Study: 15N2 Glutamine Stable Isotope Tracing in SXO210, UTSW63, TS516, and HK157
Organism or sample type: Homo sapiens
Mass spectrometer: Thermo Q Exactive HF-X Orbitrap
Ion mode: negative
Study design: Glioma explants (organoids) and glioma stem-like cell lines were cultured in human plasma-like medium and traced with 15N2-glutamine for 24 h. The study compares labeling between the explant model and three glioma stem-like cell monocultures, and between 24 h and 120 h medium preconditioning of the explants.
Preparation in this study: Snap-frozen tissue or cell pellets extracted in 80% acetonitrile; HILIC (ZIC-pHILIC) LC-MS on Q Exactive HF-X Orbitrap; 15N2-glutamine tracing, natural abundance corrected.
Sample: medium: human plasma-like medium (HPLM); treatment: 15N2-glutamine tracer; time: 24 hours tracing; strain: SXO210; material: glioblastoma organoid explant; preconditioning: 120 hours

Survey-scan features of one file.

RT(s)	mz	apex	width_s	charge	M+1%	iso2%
556	82.030	7.1e4	9	-	-	-
556	207.051	7.1e4	13	-	-	-
556	133.014	6.4e4	20	-	-	-
558	120.035	1.7e5	126	-	-	-
558	147.946	1.0e5	12	-	-	-
558	316.879	5.6e4	29	-	-	-
558	300.490	5.3e4	101	-	-	-
558	139.015	5.1e4	90	-	-	-
558	94.038	4.6e4	10	-	-	-
558	286.973	4.3e4	13	-	-	-
559	147.030	2.6e5	10	-	-	-
559	165.036	2.0e5	7	-	-	-
559	154.014	7.3e4	31	-	-	-
559	101.080	4.6e4	35	-	-	-
560	121.053	3.2e5	16	-	-	-
560	165.007	2.8e5	6	-	-	-
560	165.010	2.8e5	10	-	-	-
560	77.040	2.8e5	8	-	-	-
560	181.014	2.5e5	21	-	-	-
560	127.001	8.6e4	29	-	-	-
560	185.082	7.4e4	29	-	-	-
560	362.906	7.1e4	8	-	-	-
560	324.983	5.8e4	35	-	-	-
560	139.007	5.7e4	44	-	-	-
560	88.006	4.6e4	52	-	-	-
561	165.057	5.7e5	8	-	-	-
561	209.934	1.1e5	31	-	-	-
561	213.186	6.6e4	15	-	-	-
561	129.038	5.8e4	8	-	-	-
561	74.962	4.7e4	8	-	-	-
561	163.040	4.2e4	10	-	-	-
561	275.935	4.1e4	19	-	-	-
562	115.076	2.8e5	133	-	-	-
562	259.022	5.6e4	19	-	-	-
562	163.051	5.5e4	17	-	-	-
562	166.026	5.1e4	12	-	-	-
562	352.104	5.0e4	17	-	-	-
562	327.181	5.0e4	12	-	-	-
563	261.072	1.0e5	37	-	-	-
563	96.977	7.1e4	10	-	-	-
563	121.040	4.5e4	8	-	-	-
563	221.082	4.1e4	12	-	-	-
565	170.833	1.3e5	59	-	-	-
565	179.035	8.7e4	16	-	-	-
565	164.993	7.7e4	19	-	-	-
565	303.003	6.2e4	10	-	-	-
565	132.057	5.1e4	13	-	-	-
565	116.043	4.9e4	9	-	-	-
565	548.016	4.8e4	13	-	-	-
566	119.059	1.4e5	59	-	-	-
566	258.975	7.6e4	6	-	-	-
566	96.987	6.2e4	19	-	-	-
566	225.062	6.2e4	14	-	-	-
566	286.953	5.8e4	69	-	-	-
566	159.030	5.5e4	16	-	-	-
566	174.962	4.7e4	33	-	-	-
566	174.040	4.2e4	29	-	-	-
566	224.165	4.1e4	26	-	-	-
567	346.993	4.4e5	10	-	-	-
567	286.912	1.7e5	65	-	-	-
567	160.025	1.0e5	10	-	-	-
567	165.040	9.3e4	14	-	-	-
567	253.217	4.1e4	14	-	-	-
568	322.986	1.1e5	35	-	-	-
568	196.983	7.6e4	43	-	-	-
568	169.098	5.9e4	81	-	-	-
568	125.024	5.8e4	23	-	-	-
568	538.860	5.2e4	73	-	-	-
568	286.916	5.1e4	53	-	-	-
568	144.066	4.9e4	9	-	-	-
569	297.243	6.0e4	60	-	-	-
569	139.003	5.1e4	24	-	-	-
569	184.938	4.0e4	8	-	-	-
570	112.040	9.0e4	8	-	-	-
570	168.836	7.8e4	66	-	-	-
570	238.108	4.3e4	36	-	-	-
572	140.986	9.5e4	17	-	-	-
572	172.830	6.2e4	42	-	-	-
572	326.982	5.5e4	28	-	-	-
572	87.010	4.3e4	8	-	-	-
572	186.113	4.0e4	23	-	-	-
573	164.978	2.3e5	3	-	-	-
573	165.010	1.5e5	9	-	-	-
573	166.018	7.8e4	14	-	-	-
573	161.009	6.7e4	9	-	-	-
573	80.917	4.1e4	10	-	-	-
574	145.014	6.8e4	19	-	-	-
574	116.072	4.9e4	16	-	-	-
574	213.149	4.0e4	17	-	-	-
575	181.009	2.3e5	146	-	-	-
575	122.025	2.0e5	162	-	-	-
575	380.905	5.0e4	17	-	-	-
575	94.982	4.3e4	5	-	-	-
575	202.975	4.2e4	30	-	-	-
576	77.040	2.5e5	28	-	-	-
576	262.955	1.5e5	99	-	-	-
576	388.891	5.5e4	17	-	-	-
577	73.029	4.6e5	149	-	-	-
577	171.102	2.5e5	205	-	-	-
577	142.020	1.3e5	87	-	-	-
577	233.924	1.0e5	9	-	-	-
577	119.032	9.6e4	10	-	-	-
577	145.087	6.0e4	28	-	-	-
577	233.978	6.0e4	41	-	-	-
577	112.015	5.9e4	14	-	-	-
577	286.973	5.6e4	7	-	-	-
577	154.950	5.2e4	24	-	-	-
577	425.081	4.9e4	6	-	-	-
579	225.214	1.6e5	19	-	-	-
579	96.977	6.3e4	16	-	-	-
579	141.056	5.6e4	49	-	-	-
579	302.890	5.3e4	28	-	-	-
579	159.102	4.3e4	52	-	-	-
580	121.054	3.3e5	7	-	-	-
580	157.087	1.8e5	112	-	-	-
580	220.944	1.8e5	78	-	-	-
580	99.009	1.3e5	27	-	-	-
580	147.030	9.9e4	7	-	-	-
580	302.947	7.2e4	48	-	-	-
580	115.015	6.7e4	46	-	-	-
580	237.124	6.0e4	22	-	-	-
580	300.952	5.1e4	14	-	-	-
580	323.037	4.5e4	19	-	-	-
580	248.057	4.4e4	28	-	-	-
580	246.057	4.2e4	14	-	-	-
580	212.979	4.0e4	6	-	-	-
581	165.035	1.6e5	7	-	-	-
581	135.045	6.4e4	29	-	-	-
581	328.984	6.0e4	55	-	-	-
581	150.002	5.0e4	33	-	-	-
582	164.981	7.5e5	6	-	-	-
582	121.005	2.3e5	6	-	-	-
582	155.038	5.9e4	33	-	-	-
582	234.976	5.2e4	44	-	-	-
582	280.903	4.8e4	27	-	-	-
582	139.975	4.2e4	41	-	-	-
583	133.014	7.3e5	12	-	-	-
583	87.045	4.1e5	7	-	-	-
583	165.036	2.1e5	13	-	-	-
583	124.040	1.3e5	131	-	-	-
583	84.009	8.9e4	27	-	-	-
583	121.039	8.6e4	19	-	-	-
583	82.030	6.9e4	14	-	-	-
583	138.987	6.2e4	8	-	-	-
583	194.988	4.6e4	29	-	-	-
584	292.891	2.2e5	15	-	-	-
584	210.008	2.1e5	12	-	-	-
584	130.051	1.1e5	61	-	-	-
584	155.947	9.2e4	12	-	-	-
584	119.031	8.5e4	28	-	-	-
584	236.918	7.5e4	69	-	-	-
584	339.927	6.4e4	74	-	-	-
584	156.030	6.3e4	17	-	-	-
584	314.928	6.3e4	56	-	-	-
584	184.938	4.1e4	51	-	-	-
584	522.886	4.0e4	10	-	-	-
586	360.990	5.2e4	38	-	-	-
586	101.042	4.6e4	78	-	-	-
586	416.022	4.3e4	35	-	-	-
587	134.047	8.3e4	14	-	-	-
587	269.212	6.7e4	15	-	-	-
587	166.026	6.1e4	24	-	-	-
587	194.997	5.3e4	12	-	-	-
587	151.040	4.4e4	10	-	-	-
588	106.041	7.3e5	5	-	-	-
588	165.014	5.3e5	16	1	13	-
588	164.981	5.0e5	7	-	-	-
588	119.059	1.5e5	15	-	-	-
588	182.997	1.4e5	8	-	-	-
588	123.056	8.8e4	7	-	-	-
588	171.139	8.8e4	47	-	-	-
588	195.030	8.3e4	14	-	-	-
588	87.020	6.4e4	42	-	-	-
588	352.104	4.6e4	37	-	-	-
588	99.045	4.2e4	9	-	-	-
589	288.909	7.4e4	47	-	-	-
589	96.987	6.4e4	20	-	-	-
589	94.038	4.5e4	16	-	-	-
590	155.004	1.9e5	13	-	-	-
590	344.958	8.4e4	58	-	-	-
590	156.944	5.0e4	63	-	-	-
590	369.983	4.5e4	21	-	-	-
590	253.217	4.3e4	10	-	-	-
590	252.884	4.0e4	14	-	-	-
591	140.986	8.0e4	17	-	-	-
591	149.944	4.8e4	34	-	-	-
591	152.035	4.1e4	51	-	-	-
593	119.011	1.4e5	14	-	-	-
593	166.017	6.8e4	9	-	-	-
593	71.014	5.7e4	63	-	-	-
593	260.918	5.3e4	17	-	-	-
593	96.977	4.5e4	8	-	-	-
593	78.919	4.4e4	35	-	-	-
593	211.931	4.0e4	7	-	-	-
594	165.007	2.0e5	23	-	-	-
594	156.066	4.7e4	59	-	-	-
594	282.207	4.3e4	44	-	-	-
595	87.045	5.7e5	29	-	-	-
595	225.215	1.5e5	12	-	-	-
595	147.030	9.1e4	6	-	-	-
595	92.928	8.4e4	5	-	-	-
595	225.062	6.8e4	28	-	-	-
595	204.913	6.3e4	53	-	-	-
595	347.003	5.1e4	17	-	-	-
595	191.056	4.7e4	20	-	-	-
596	83.025	3.8e5	5	-	-	-
596	165.031	2.4e5	12	-	-	-
596	165.008	2.0e5	16	-	-	-
596	165.005	1.8e5	9	-	-	-
596	132.057	9.2e4	7	-	-	-
596	238.994	6.5e4	75	-	-	-
596	134.036	6.4e4	10	-	-	-
596	156.030	6.3e4	22	-	-	-
596	155.037	5.6e4	10	-	-	-
596	262.976	4.8e4	44	-	-	-
596	93.009	4.3e4	7	-	-	-
596	360.932	4.0e4	29	-	-	-
596	275.935	4.0e4	47	-	-	-
597	235.953	6.7e4	37	-	-	-
597	242.176	6.0e4	31	-	-	-
597	263.012	5.7e4	69	-	-	-
597	101.042	4.6e4	90	-	-	-
597	94.972	4.5e4	12	-	-	-
597	101.080	4.0e4	58	-	-	-
598	165.015	6.9e5	13	1	11	-
598	152.986	1.8e5	8	-	-	-
598	121.039	1.0e5	37	-	-	-
598	135.971	9.2e4	28	-	-	-
598	144.030	5.0e4	15	-	-	-
598	164.148	4.3e4	48	-	-	-
598	388.892	4.0e4	10	-	-	-
599	94.995	1.1e5	100	-	-	-
599	220.887	6.9e4	23	-	-	-
599	96.977	6.4e4	10	-	-	-
599	97.029	4.5e4	42	-	-	-
599	169.087	4.2e4	17	-	-	-
599	154.087	4.1e4	13	-	-	-
601	166.054	4.8e5	26	1	7	-
601	165.010	2.2e5	9	-	-	-
601	318.921	5.1e4	44	-	-	-
602	76.970	1.7e5	28	-	-	-
602	162.020	6.3e4	26	-	-	-
603	166.063	9.1e4	31	-	-	-
603	94.030	6.4e4	58	-	-	-
603	300.492	4.2e4	7	-	-	-
603	173.118	4.0e4	15	-	-	-
603	132.868	4.0e4	27	-	-	-
604	116.035	2.3e5	106	-	-	-
604	77.040	2.0e5	12	-	-	-
605	99.006	6.9e5	57	-	-	-
605	87.009	3.9e5	89	-	-	-
605	165.025	3.5e5	8	-	-	-
605	121.054	2.5e5	19	-	-	-
605	121.027	1.9e5	17	-	-	-
605	223.020	1.3e5	80	-	-	-
605	180.088	5.3e4	86	-	-	-
605	233.978	5.2e4	21	-	-	-
605	123.036	5.0e4	37	-	-	-
605	150.002	4.9e4	36	-	-	-
605	298.886	4.1e4	21	-	-	-
606	75.009	4.8e5	15	-	-	-
606	155.037	6.0e4	15	-	-	-
608	121.005	2.6e5	15	-	-	-
608	119.011	1.4e5	15	-	-	-
608	127.051	4.2e4	7	-	-	-
609	241.980	1.2e5	12	-	-	-
609	119.038	6.7e4	10	-	-	-
609	96.977	5.9e4	13	-	-	-
609	136.040	5.7e4	79	-	-	-
609	337.898	4.5e4	65	-	-	-
609	101.026	4.5e4	61	-	-	-
609	362.906	4.4e4	40	-	-	-
610	124.004	8.2e4	49	-	-	-
610	238.108	4.7e4	24	-	-	-
610	174.962	4.5e4	31	-	-	-
610	129.038	4.4e4	30	-	-	-
611	173.045	5.2e4	8	-	-	-
611	154.960	4.9e4	49	-	-	-
612	121.038	8.5e4	7	-	-	-
612	165.040	6.5e4	7	-	-	-
613	75.009	3.2e5	5	-	-	-
613	124.051	5.4e4	22	-	-	-
616	77.040	2.0e5	12	-	-	-
616	165.028	2.0e5	9	-	-	-
616	165.983	9.4e4	27	-	-	-
616	154.966	5.8e4	64	-	-	-
618	188.981	8.9e4	9	-	-	-
618	136.051	5.0e4	12	-	-	-
619	75.009	4.0e5	8	-	-	-
619	155.037	5.4e4	42	-	-	-
619	97.029	4.1e4	16	-	-	-
620	165.002	1.6e5	42	-	-	-
620	198.992	5.1e4	12	-	-	-
622	165.031	1.4e5	41	-	-	-
622	119.032	5.9e4	6	-	-	-
622	144.030	4.6e4	10	-	-	-
623	186.113	4.3e4	13	-	-	-
624	165.040	7.6e4	13	-	-	-
624	87.047	5.5e4	16	-	-	-
624	145.087	4.0e4	24	-	-	-
625	77.040	1.6e5	7	-	-	-
627	119.032	5.8e4	22	-	-	-
627	158.082	4.1e4	40	-	-	-
629	121.040	6.6e4	8	-	-	-
630	117.056	1.3e5	93	-	-	-
630	165.032	1.2e5	13	-	-	-
630	166.026	6.0e4	28	-	-	-
630	127.897	5.2e4	14	-	-	-
630	141.030	4.6e4	6	-	-	-
630	94.925	4.1e4	6	-	-	-
631	310.902	2.3e5	5	-	-	-
631	142.996	1.6e5	9	-	-	-
631	370.868	1.6e5	8	-	-	-
631	292.946	9.2e4	5	-	-	-
631	158.989	8.1e4	9	-	-	-
631	92.928	4.4e4	12	-	-	-
632	292.891	2.9e5	5	-	-	-
632	158.009	1.7e5	9	-	-	-
632	233.924	1.3e5	5	-	-	-
632	123.020	6.7e4	39	-	-	-
632	157.994	5.6e4	20	-	-	-
632	90.010	4.8e4	14	-	-	-
633	77.040	1.6e5	14	-	-	-
633	210.972	1.2e5	13	-	-	-
633	203.056	1.0e5	8	-	-	-
633	213.149	4.2e4	22	-	-	-
634	287.953	6.6e4	14	-	-	-
634	313.052	4.1e4	24	-	-	-
636	288.949	3.3e5	12	-	-	-
636	165.025	1.8e5	14	-	-	-
636	366.927	1.3e5	5	-	-	-
636	261.072	1.3e5	9	-	-	-
636	350.860	7.8e4	9	-	-	-
636	134.916	7.7e4	9	-	-	-
636	358.850	5.2e4	8	-	-	-
636	286.953	5.1e4	20	-	-	-
636	147.029	5.1e4	5	-	-	-
636	323.037	4.4e4	15	-	-	-
636	380.905	4.4e4	9	-	-	-
636	289.949	4.3e4	9	-	-	-
637	270.925	5.7e5	6	-	-	-
637	200.986	5.6e5	8	1	8	-
637	216.909	4.8e5	6	-	-	-
637	291.083	4.4e5	7	-	-	-
637	272.883	2.9e5	10	-	-	-
637	200.945	2.0e5	9	-	-	-
637	178.963	1.4e5	9	-	-	-
637	216.919	1.3e5	9	-	-	-
637	210.008	1.3e5	9	-	-	-
637	260.873	1.1e5	7	-	-	-
637	253.914	1.0e5	6	-	-	-
637	254.865	7.3e4	6	-	-	-
637	312.894	7.3e4	8	-	-	-
637	284.968	7.0e4	9	-	-	-
637	282.948	6.0e4	14	-	-	-
637	241.980	5.9e4	16	-	-	-
637	170.997	5.7e4	15	-	-	-
637	271.925	5.0e4	6	-	-	-
637	163.051	4.5e4	52	-	-	-
637	272.922	4.3e4	5	-	-	-
637	314.896	4.1e4	10	-	-	-
638	98.956	6.4e5	8	-	-	-
638	194.927	6.1e5	6	-	-	-
638	138.970	4.8e5	3	-	-	-
638	174.937	4.5e5	6	-	-	-
638	165.024	3.0e5	28	-	-	-
638	330.892	1.4e5	6	-	-	-
638	348.902	1.3e5	6	-	-	-
638	276.847	1.3e5	8	-	-	-
638	389.050	1.2e5	5	-	-	-
638	232.883	1.2e5	7	-	-	-
638	218.944	1.2e5	8	-	-	-
638	298.922	1.1e5	9	-	-	-
638	79.957	1.1e5	9	-	-	-
638	97.959	1.0e5	8	-	-	-
638	238.891	8.5e4	7	-	-	-
638	194.937	8.5e4	8	-	-	-
638	254.911	8.0e4	5	-	-	-
638	139.007	6.6e4	12	-	-	-
638	273.883	6.5e4	8	-	-	-
638	292.821	5.9e4	7	-	-	-
638	180.981	4.9e4	14	-	-	-
638	266.151	4.3e4	8	-	-	-
639	343.995	2.2e5	14	-	-	-
640	116.072	5.1e4	19	-	-	-
641	191.020	4.1e4	7	-	-	-
643	165.036	1.2e5	10	-	-	-
643	121.038	7.2e4	18	-	-	-
644	147.029	5.5e4	9	-	-	-
644	99.045	4.6e4	17	-	-	-
644	133.052	4.5e4	26	-	-	-
644	174.962	4.4e4	15	-	-	-
644	186.113	4.4e4	11	-	-	-
645	406.902	1.5e5	63	1	23	19
645	155.038	5.5e4	43	-	-	-
645	140.035	5.3e4	119	-	-	-
645	139.003	4.4e4	39	-	-	-
645	96.987	4.2e4	6	-	-	-
646	204.970	7.5e4	33	-	-	-
646	220.887	6.1e4	7	-	-	-
